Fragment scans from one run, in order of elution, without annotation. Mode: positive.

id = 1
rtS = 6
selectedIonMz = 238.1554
238.1533 100
88.1138 69
84.0821 20
196.9188 17
196.1412 16
196.1016 15
221.1538 10
154.0984 10
137.0337 10
221.1922 8
98.9742 8
151.0880 7
126.0675 6
89.1224 6
154.0676 5
113.0362 5
203.0863 4
95.0239 4
57.0750 4
155.0759 4
112.0464 3
159.9986 3
160.0338 3
154.1193 3
137.0838 3
68.0519 3
112.0587 2
109.0407 2
99.0139 2
196.1629 2
155.0889 2
137.1077 2
136.9177 2
134.0935 2
108.0837 2
99.0483 2

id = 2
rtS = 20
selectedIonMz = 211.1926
88.1092 100
165.0414 7
147.0049 6
144.9885 4
151.0242 4
194.0715 2
169.0939 2

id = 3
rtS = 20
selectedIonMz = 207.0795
190.0533 100
132.0549 15
96.0651 11
189.0878 10
104.0568 6
104.9914 5
98.9221 5
77.0397 5
103.0677 4
132.0458 3
161.0976 3
115.9474 2

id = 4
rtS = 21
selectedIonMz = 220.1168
220.1138 100
174.0349 70
137.9432 36
104.0607 22
178.9260 16
91.0577 16
119.0900 13
136.9370 13
173.0273 13
162.0395 12
120.0526 12
190.0330 10
164.0932 9
162.0529 9
79.0584 9
96.9273 7
162.0179 6
109.0529 5
103.0577 5
176.0373 5
90.0532 5
96.9195 4
203.1276 3
202.1050 3
176.0482 3
149.0195 3
90.0619 2
85.0335 2

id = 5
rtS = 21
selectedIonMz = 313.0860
112.8956 100
114.8931 86
230.8115 25
172.8496 24
254.8545 24
252.8624 21
91.0552 19
98.9191 15
149.0200 13
231.0619 12
96.9219 12
80.9516 11
230.9330 10
255.1247 10
244.9546 10
116.8920 9
181.0856 7
205.0785 7
195.1037 6
238.8762 6
104.9888 6
231.0376 5
234.9655 5
254.8237 4
254.9777 4
183.0658 4
196.8684 4
241.1076 4
136.9433 3
136.9665 3
123.0430 3
214.8620 3
206.9199 3
166.0871 2
170.8534 2

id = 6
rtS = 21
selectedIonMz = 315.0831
232.9637 100
150.9761 16
114.8938 9
116.8914 3
112.8930 3
256.8436 2
232.2425 2
233.0383 2

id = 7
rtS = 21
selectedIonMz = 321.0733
321.0721 100
277.0843 31
238.8792 23
112.8954 11
243.0928 11
98.9200 10
138.9381 9
230.0862 9
96.9217 8
220.9429 8
202.0690 8
114.8939 7
136.0215 6
246.7881 6
260.9262 4
174.0385 4
222.9389 4
229.0786 4
140.9413 4
200.0521 4
175.0449 4
262.9283 3
262.9203 3
201.0497 3
104.9926 3
178.0673 3
262.9033 3
231.0927 3
261.0457 3
162.0392 3
176.0538 2
188.8249 2
186.8266 2
217.0864 2
120.9673 2
188.0584 2

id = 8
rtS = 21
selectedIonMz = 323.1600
248.9384 100
112.8963 23
166.9505 17
240.8752 6
279.0823 6
262.9156 5
114.8947 5
98.9195 4
249.0307 4
263.0646 3

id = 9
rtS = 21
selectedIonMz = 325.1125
248.9369 100
250.9344 39
114.8950 24
112.8951 16
267.1130 14
195.0452 12
166.9532 9
160.8990 7
265.0256 6
193.0833 5
104.9895 5
166.9424 4
290.1682 4
265.0336 4
250.9567 4
248.7791 4
243.0642 4
168.9433 3
307.0998 3
127.0868 3
265.0692 2
251.0583 2

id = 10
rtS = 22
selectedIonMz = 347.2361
248.9379 100
166.9503 14
249.0318 7
136.9438 2

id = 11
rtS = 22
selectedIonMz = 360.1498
360.1499 100
112.8954 60
277.9031 48
261.9247 26
195.9781 21
201.9277 20
127.0405 18
325.1095 17
277.9667 17
276.9071 14
145.0461 13
85.0295 13
163.0572 9
300.1326 8
180.0000 7
262.0058 7
260.9377 7
204.0475 7
153.1021 7
136.9409 7
203.9355 6
278.0620 6
272.1044 6
248.9349 5
325.1614 4
276.8936 4
114.8958 4
104.0681 3
187.0456 3
79.0277 3
149.0979 3
145.0577 3
137.9453 3
133.0967 3
187.0249 2
343.1701 2

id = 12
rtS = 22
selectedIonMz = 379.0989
296.8708 100
116.8909 89
136.9392 89
114.8928 74
280.8982 53
300.9473 40
278.8951 37
281.0762 33
218.9428 31
280.9524 30
296.9271 23
319.0833 21
319.0393 19
198.9633 18
297.1082 16
294.8725 16
280.8584 13
138.9379 12
214.9580 10
198.9498 10
112.8955 9
305.0534 9
296.9059 9
214.8672 6
202.9717 6
206.9727 5
319.0667 5
305.0663 5
296.9390 4
296.9878 4
281.1259 4
279.0962 4
140.9302 4
234.9171 4
281.0318 3

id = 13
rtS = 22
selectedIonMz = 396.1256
379.1935 100
116.8896 46
294.8742 36
119.0897 30
298.1097 30
138.9383 29
296.8674 25
114.8942 23
297.9311 23
295.8852 20
361.1758 18
136.9431 17
298.0797 13
112.9016 12
214.8372 11
297.8691 10
114.8837 6
149.9971 5
112.8917 4
297.8824 3
265.0865 3

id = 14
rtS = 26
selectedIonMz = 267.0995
267.0999 100
187.0206 2
167.1052 2
221.1136 1
169.0837 1
123.0786 1
149.0997 1
137.0979 1
123.1206 1
209.0624 1
209.1174 1
249.1427 1
249.1573 1
157.0948 1
147.1167 1
81.0512 1
139.0757 1
120.0772 1
111.0421 1
249.1924 1

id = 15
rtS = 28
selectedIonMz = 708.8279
649.1111 100
611.2592 97
647.0385 83
528.8345 75
425.1310 74
648.9859 67
425.1534 61
455.1049 56
427.2153 54
665.0686 51
431.0352 41
352.7615 37
331.0712 36
178.8695 35
309.1105 35
180.9700 26
136.9500 23
248.9407 21
176.8723 17
611.0464 16
136.9409 8

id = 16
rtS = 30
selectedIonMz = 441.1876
441.1913 100
311.1295 9
343.1493 5
253.0824 3
343.1152 2
311.0959 2
283.1001 2
367.1470 2
237.0945 2
359.1107 1
341.1793 1
139.0150 1
197.0575 1
295.1531 1
251.1277 1
424.2546 1
381.1063 1
367.1781 1
353.1438 1
309.1301 1
59.0657 1
195.0777 1
381.0526 1
380.8487 1
353.1842 1
337.0156 1
327.1342 1
239.0639 1
223.0802 1
209.0613 1
177.0864 1

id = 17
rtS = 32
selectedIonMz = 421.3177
376.2594 100
421.3153 41
302.1843 6
292.2054 2
293.1860 2

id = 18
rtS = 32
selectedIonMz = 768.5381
376.2594 100
393.2861 71
768.5363 21
751.5093 15

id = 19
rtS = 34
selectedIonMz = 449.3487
449.3483 100
376.2602 12
74.0987 9
330.2197 2
88.1139 2
389.1911 1
347.2488 1
292.2092 1
432.3060 1
367.1831 1

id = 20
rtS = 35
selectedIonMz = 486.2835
486.2843 100
100.1146 18
387.1768 6
88.1138 3
121.0646 2
451.3298 2
83.0890 2
363.1697 2
111.0930 1
105.0656 1
123.1154 1
209.1532 1
55.0574 1
105.0752 1

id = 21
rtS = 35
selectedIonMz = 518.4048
143.1541 100
518.4033 30
143.1180 10
500.2608 8
483.3101 5
184.0772 4
359.2605 3
501.3416 3
142.1327 3
458.1439 3
377.2595 2
501.2800 2

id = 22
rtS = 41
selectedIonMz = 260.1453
260.1471 100
98.9761 46
174.0377 38
159.0320 18
140.0023 17
158.9955 10
200.0594 7
173.0285 5
188.0525 4
175.0450 4
200.0227 4
176.0515 2
219.0916 1
243.1608 1
225.1889 1
54.9870 1
158.0135 1

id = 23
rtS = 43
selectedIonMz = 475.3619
475.3634 100
376.2583 65
302.1861 8
100.1138 7
88.1146 2
415.2140 2
59.0640 2
415.1827 1
363.1701 1
357.1744 1

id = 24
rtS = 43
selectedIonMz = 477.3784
477.3792 100
102.1289 23
88.1132 3
378.2798 2
390.2744 1
376.2506 1
101.1128 1
460.2924 1
394.2046 1
334.1923 1
395.2842 1

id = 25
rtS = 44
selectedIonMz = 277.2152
221.1185 100
157.0176 91
98.9764 71
165.0557 24
137.0582 22
193.1214 21
217.0371 15
217.0776 15
158.9970 12
235.1158 11
199.0314 10
259.1719 10
91.0583 9
133.0981 9
217.0901 9
157.0553 9
151.1134 9
161.1310 8
159.0349 8
249.1299 7
156.9356 7
57.0734 7
260.1996 6
235.1616 5
217.0169 5
79.0577 5
259.2098 5
217.0561 5
107.0915 5
157.1012 4
179.1088 4
81.0673 4
221.1388 4
135.1181 4
54.9884 4
217.1199 4

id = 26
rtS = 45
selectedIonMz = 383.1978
383.1982 100
322.9925 8
366.1784 3
365.1852 3
365.2733 3
88.1147 3
365.3084 2
346.9980 2
59.0626 2
366.1931 2
102.1316 2
145.1158 1
323.1658 1
125.0636 1
348.2678 1
137.0609 1
253.1098 1
180.9786 1
119.0846 1
131.0869 1
348.1708 1
256.9626 1
348.1582 1
95.0834 1
98.9755 1
107.0557 1
366.2765 1
365.2084 1
349.2719 1
347.2096 1
323.1833 1
323.0168 1
97.0668 1
293.2212 1
69.0731 1
89.1119 1

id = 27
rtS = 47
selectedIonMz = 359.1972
359.1970 100
342.0956 54
299.1436 14
119.0847 13
341.1759 12
298.9563 10
329.1200 6
88.1138 6
341.2189 6
240.9872 6
299.1021 5
59.0629 5
344.1316 4
324.2602 4
240.9699 4
121.1072 3
329.1418 3
329.1597 3
284.1142 3
240.9964 2
123.0832 2

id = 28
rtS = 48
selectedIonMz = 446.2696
446.2720 100
318.9229 35
100.1138 25
413.2259 24
428.8918 18
88.1147 12
208.9527 11
102.1281 9
429.2997 5
279.2310 4
98.9881 4
59.0627 3
83.0901 2
386.1825 2

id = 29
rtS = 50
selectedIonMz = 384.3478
384.3425 100
88.1146 56
367.2838 32
367.2066 20
349.2660 16
119.0841 11
255.1277 10
219.0804 9
321.2755 9
102.1305 7
367.2422 6
323.9843 6
366.3100 5
367.3231 5
349.2354 5
331.2541 5
271.1311 4
242.0615 4
100.1179 4
219.1869 4
209.1532 4
367.1406 4
366.2216 4
343.1939 3
177.1258 3
133.0973 3
293.0873 3
115.0787 3
91.0606 3
139.1136 3
135.0793 3
123.0846 3
197.1596 3
195.1275 3
195.1571 3
103.1365 3

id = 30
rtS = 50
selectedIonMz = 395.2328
395.2293 100
59.0638 40
378.1765 17
378.2684 16
275.1719 9
378.2157 4
335.2666 4
337.2090 3
335.1595 3
127.0877 2
317.1764 2
293.1767 1
275.1490 1

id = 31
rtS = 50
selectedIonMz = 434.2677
434.2727 100
88.1134 47
399.2399 9
417.2690 7
100.1142 5
59.0634 5
333.1946 5
388.2208 4
417.2099 3
153.1275 2
147.0482 2
102.1278 2
123.0815 1

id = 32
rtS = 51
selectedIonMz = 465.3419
465.3398 100
392.2561 10
74.1003 7
385.2980 7
287.2032 6
88.1162 4
374.2371 4
352.1309 3
59.0625 3
304.1772 3
448.3105 2
430.2986 2
305.2157 2
344.9847 1
345.1656 1

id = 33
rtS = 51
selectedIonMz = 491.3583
491.3589 100
392.2537 47
308.1981 29
374.2475 17
100.1141 3
143.1500 3
207.1142 2
166.0900 1
290.1801 1
275.1760 1
59.0617 1

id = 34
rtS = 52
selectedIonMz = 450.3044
450.3034 100
102.1279 22
432.8841 8
433.1793 6
59.0629 6
433.2982 5
88.1160 5
406.2304 5
421.7188 4
415.2426 2
394.1873 2
308.1938 2
60.0827 2
208.9408 1
433.1617 1
98.9838 1
100.1178 1
100.1096 1

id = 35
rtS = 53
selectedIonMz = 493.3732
493.3711 100
102.1289 20
451.1638 8
394.2555 6
308.1938 6
420.2481 5
363.1794 5
395.0923 4
184.0720 4
476.2768 3
251.0470 3
331.1303 3
364.1861 3
431.1913 2
392.2511 2
88.1128 2
433.2410 2
388.2453 2
169.0892 1
268.0777 1
476.3389 1
113.0613 1
406.2124 1
101.1108 1
100.1202 1
387.1850 1
376.2379 1
354.9741 1
59.0618 1
184.0823 1
308.1129 1
476.3158 1

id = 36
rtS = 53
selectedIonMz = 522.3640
522.3606 100
102.1283 24
337.2749 21
461.1873 18
479.2096 18
381.2332 13
479.2390 12
381.2419 9
417.2093 8
375.3022 7
359.2503 7
335.0388 7
481.3191 6
88.1151 6
505.2337 4
121.0605 4
481.2990 4
120.9650 3
164.0110 2
504.1858 2
481.3321 2
59.0615 1
184.0761 1
100.1124 1

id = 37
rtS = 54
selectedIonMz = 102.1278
102.1295 100
60.0475 38
60.0845 26
58.0684 2
74.1001 1
84.0810 1

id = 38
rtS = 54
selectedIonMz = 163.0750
105.0337 100
163.0733 69
77.0411 62
51.0294 6
91.0579 5
145.0610 5

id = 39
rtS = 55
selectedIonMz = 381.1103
381.1114 100
260.9601 10
88.1148 6
363.3249 6
364.1768 5
89.1176 4
100.1202 4
321.1358 3
172.9408 3
323.2833 2
298.1741 2
239.1425 2
364.2138 2
346.1861 2
59.0631 2
102.1271 2
240.9958 2
298.9601 1
216.9588 1
200.9759 1
363.2563 1

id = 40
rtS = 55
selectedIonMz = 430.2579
88.1137 100
430.2591 100
310.1844 8
395.3015 6
102.1296 4
337.2813 3
184.0752 3
59.0658 3
310.0241 3
413.3153 2
100.1121 2

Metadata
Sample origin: Mus musculus
This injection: health: control; enos background: +/+; material: kidney; genotype: db/m
Project: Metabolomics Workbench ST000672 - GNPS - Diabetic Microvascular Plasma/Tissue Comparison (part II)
